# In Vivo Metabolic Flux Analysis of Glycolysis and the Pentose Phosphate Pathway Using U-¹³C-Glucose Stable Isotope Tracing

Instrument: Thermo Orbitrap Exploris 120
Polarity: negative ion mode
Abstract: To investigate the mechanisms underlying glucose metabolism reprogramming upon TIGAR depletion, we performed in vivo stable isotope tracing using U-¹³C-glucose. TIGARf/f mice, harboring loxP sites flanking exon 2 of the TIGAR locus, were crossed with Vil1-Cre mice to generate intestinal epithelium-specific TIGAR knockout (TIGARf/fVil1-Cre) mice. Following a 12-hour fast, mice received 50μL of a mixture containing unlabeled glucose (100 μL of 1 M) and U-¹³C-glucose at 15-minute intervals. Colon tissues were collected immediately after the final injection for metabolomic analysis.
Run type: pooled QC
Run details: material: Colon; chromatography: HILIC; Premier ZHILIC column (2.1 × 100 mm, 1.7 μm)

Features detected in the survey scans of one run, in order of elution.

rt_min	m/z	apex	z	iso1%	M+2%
4.92	186.0408	8.6e4	-	-	-
4.92	340.9883	6.6e4	-	-	-
4.92	280.0286	5.7e4	-	-	-
4.92	183.9863	4.1e4	-	-	-
4.92	271.0371	3.0e4	-	-	-
4.93	211.0837	4.1e4	-	-	-
4.93	240.8708	4.1e4	-	-	-
4.93	226.0333	3.7e4	-	-	-
4.94	284.9196	3.5e4	-	-	-
4.95	216.9814	5.2e4	-	-	-
4.95	314.9299	4.0e4	-	-	-
4.95	246.9812	2.8e4	-	-	-
4.96	223.0201	6.5e4	-	-	-
4.96	226.9964	5.0e4	-	-	-
4.96	274.8801	3.5e4	-	-	-
4.96	238.8700	3.2e4	-	-	-
4.96	219.9775	2.7e4	-	-	-
4.97	178.9837	5.6e4	-	-	-
4.97	270.0031	4.5e4	-	-	-
4.97	290.9449	3.9e4	-	-	-
4.97	221.0307	3.8e4	-	-	-
4.97	172.9579	2.7e5	-	-	-
4.97	196.9943	1.5e5	-	-	-
4.97	299.0063	6.6e4	1	9	-
4.97	305.0229	4.1e4	-	-	-
4.97	203.1037	3.3e4	-	-	-
4.97	256.9611	2.7e4	-	-	-
4.98	232.9247	1.1e5	-	-	-
4.98	236.9528	1.1e5	-	-	-
4.98	192.9114	1.0e5	-	-	-
4.98	273.8830	7.9e4	-	-	-
4.98	155.9470	4.5e4	1	14	-
4.98	350.8604	3.7e4	1	30	-
4.98	262.9553	3.6e4	-	-	-
4.98	156.9443	3.3e4	-	-	-
4.98	299.0998	3.0e4	-	-	-
4.99	201.0255	1.7e5	-	-	-
4.99	239.0398	4.1e4	-	-	-
4.99	174.9924	4.0e4	-	-	-
4.99	173.9575	2.7e4	-	-	-
5.00	154.0622	2.8e5	1	7	-
5.00	196.9035	9.6e4	-	-	-
5.00	166.9837	9.3e4	-	-	-
5.00	237.8711	2.8e4	-	-	-
5.01	255.0723	1.3e5	-	-	-
5.01	176.8953	1.2e5	-	-	-
5.01	268.0860	1.1e5	1	9	-
5.01	307.1509	5.3e4	-	-	-
5.01	386.0172	5.2e4	-	-	-
5.01	266.0893	4.1e4	-	-	-
5.01	293.1354	3.5e4	-	-	-
5.01	173.0931	3.4e4	-	-	-
5.01	289.0540	3.0e4	-	-	-
5.02	366.0142	2.9e5	1	15	9
5.02	350.0400	2.7e5	-	-	-
5.02	245.1144	8.2e4	-	-	-
5.02	381.9880	6.8e4	-	-	-
5.02	334.1252	6.7e4	-	-	-
5.03	323.9971	9.7e4	-	-	-
5.03	259.0575	2.9e4	-	-	-
5.04	307.9805	2.1e5	1	24	-
5.04	362.9936	8.4e4	-	-	-
5.04	171.0411	7.8e4	-	-	-
5.04	167.0461	7.6e4	-	-	-
5.04	305.2487	3.9e4	-	-	-
5.04	163.0252	2.9e4	-	-	-
5.05	201.0709	2.8e5	1	20	19
5.05	197.0567	2.2e5	-	-	-
5.05	231.0446	1.8e5	-	-	-
5.05	228.0988	1.5e5	-	-	-
5.05	366.9977	1.3e5	-	-	-
5.05	304.0614	1.3e5	-	-	-
5.05	361.9963	7.4e4	-	-	-
5.05	171.0776	6.9e4	-	-	-
5.05	305.7164	6.6e4	-	-	-
5.05	166.0985	6.5e4	-	-	-
5.05	249.0614	6.0e4	-	-	-
5.05	167.0826	4.7e4	-	-	-
5.05	184.1093	3.6e4	-	-	-
5.05	181.0615	3.6e4	-	-	-
5.05	241.2174	3.2e4	-	-	-
5.05	242.0786	1.5e5	-	-	-
5.05	185.0568	1.4e5	-	-	-
5.05	286.9864	1.2e5	-	-	-
5.05	213.0339	1.1e5	-	-	-
5.05	153.0669	1.0e5	-	-	-
5.05	306.4359	7.3e4	-	-	-
5.05	305.7125	6.3e4	-	-	-
5.05	363.9906	5.0e4	-	-	-
5.05	310.0885	4.9e4	-	-	-
5.05	306.3912	4.8e4	-	-	-
5.05	260.0883	4.8e4	-	-	-
5.05	335.0554	4.2e4	-	-	-
5.05	184.9851	4.0e4	-	-	-
5.05	246.0439	3.6e4	-	-	-
5.05	304.9976	3.6e4	-	-	-
5.06	161.0216	1.5e5	-	-	-
5.06	305.0447	1.4e5	-	-	-
5.06	302.0458	4.7e4	-	-	-
5.06	284.2677	4.7e4	-	-	-
